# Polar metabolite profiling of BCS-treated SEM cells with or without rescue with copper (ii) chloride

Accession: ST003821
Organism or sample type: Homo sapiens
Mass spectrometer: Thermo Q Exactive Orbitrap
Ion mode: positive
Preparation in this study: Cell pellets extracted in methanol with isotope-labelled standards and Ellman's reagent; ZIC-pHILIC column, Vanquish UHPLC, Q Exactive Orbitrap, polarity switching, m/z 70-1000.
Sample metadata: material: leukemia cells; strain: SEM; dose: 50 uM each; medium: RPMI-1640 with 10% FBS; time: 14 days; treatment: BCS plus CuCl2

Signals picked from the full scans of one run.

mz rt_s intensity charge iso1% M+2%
396.846 1138 5.9e5 - - -
462.819 1138 3.9e5 - - -
334.873 1138 2.4e5 - - -
224.912 1138 1.5e5 - - -
418.855 1138 1.5e5 - - -
440.837 1138 1.4e5 - - -
268.902 1138 1.3e5 - - -
252.890 1138 1.1e5 - - -
292.882 1138 9.4e4 - - -
586.819 1138 8.3e4 - - -
228.910 1138 7.4e4 - - -
732.798 1138 6.7e4 - - -
542.857 1138 6.6e4 - - -
330.876 1138 6.4e4 - - -
412.821 1140 3.3e5 - - -
478.793 1140 2.4e5 - - -
518.786 1140 1.4e5 - - -
584.757 1140 1.4e5 - - -
456.811 1140 9.8e4 - - -
152.128 1140 9.8e4 - - -
312.891 1140 9.1e4 - - -
480.856 1140 8.5e4 - - -
186.918 1140 6.3e4 - - -
306.857 1141 8.4e5 - - -
372.828 1141 4.2e5 - - -
494.767 1141 2.1e5 - - -
350.847 1141 1.5e5 - - -
268.863 1141 1.5e5 - - -
308.855 1141 1.1e5 - - -
434.828 1141 9.2e4 - - -
196.938 1141 8.9e4 - - -
616.701 1141 7.4e4 - - -
129.139 1143 7.1e5 - - -
388.802 1143 2.8e5 - - -
428.794 1143 2.2e5 - - -
102.055 1143 1.4e5 - - -
510.741 1143 1.2e5 - - -
177.160 1143 1.0e5 - - -
472.785 1143 7.9e4 - - -
450.803 1143 7.4e4 - - -
328.865 1143 6.5e4 - - -
200.894 1144 7.4e5 - - -
322.831 1144 6.3e5 - - -
444.769 1144 1.7e5 - - -
366.820 1144 1.6e5 - - -
80.954 1144 1.5e5 - - -
324.829 1144 1.5e5 - - -
526.716 1144 1.4e5 - - -
156.945 1144 1.1e5 - - -
466.776 1144 1.0e5 - - -
202.892 1144 9.7e4 - - -
488.760 1144 8.8e4 - - -
344.839 1144 8.3e4 - - -
590.777 1144 6.9e4 - - -
528.778 1144 6.6e4 - - -
244.883 1144 6.5e4 - - -
404.776 1146 2.7e5 - - -
284.837 1146 2.5e5 - - -
460.744 1146 1.5e5 - - -
428.020 1146 1.0e5 - - -
504.734 1146 9.0e4 - - -
160.894 1146 8.0e4 - - -
628.730 1146 7.4e4 - - -
212.912 1146 7.4e4 - - -
406.774 1146 6.9e4 - - -
750.664 1146 6.5e4 - - -
287.221 1146 6.4e4 - - -
338.804 1147 5.1e5 - - -
420.750 1147 2.3e5 - - -
382.794 1147 2.1e5 - - -
644.705 1147 1.4e5 - - -
340.803 1147 1.3e5 - - -
476.717 1147 1.1e5 - - -
542.690 1147 9.5e4 - - -
606.752 1147 9.5e4 - - -
444.794 1147 9.1e4 - - -
422.748 1147 8.3e4 - - -
728.686 1147 6.4e4 - - -
217.107 1147 6.3e4 - - -
766.639 1147 6.1e4 - - -
482.751 1149 1.2e5 - - -
371.314 1149 1.2e5 - - -
544.753 1149 1.1e5 - - -
520.708 1149 1.0e5 - - -
682.657 1149 8.4e4 - - -
162.905 1149 7.6e4 - - -
384.793 1149 6.8e4 - - -
216.868 1150 8.2e5 - - -
354.779 1150 5.7e5 - - -
155.107 1150 1.4e5 - - -
429.238 1150 1.1e5 1 47 -
582.706 1150 9.7e4 - - -
782.613 1150 8.3e4 - - -
744.661 1150 7.7e4 - - -
124.087 1150 7.7e4 - - -
434.333 1150 7.6e4 - - -
238.891 1150 7.5e4 - - -
160.895 1150 7.1e4 - - -
172.170 1150 7.1e4 - - -
882.570 1150 7.0e4 - - -
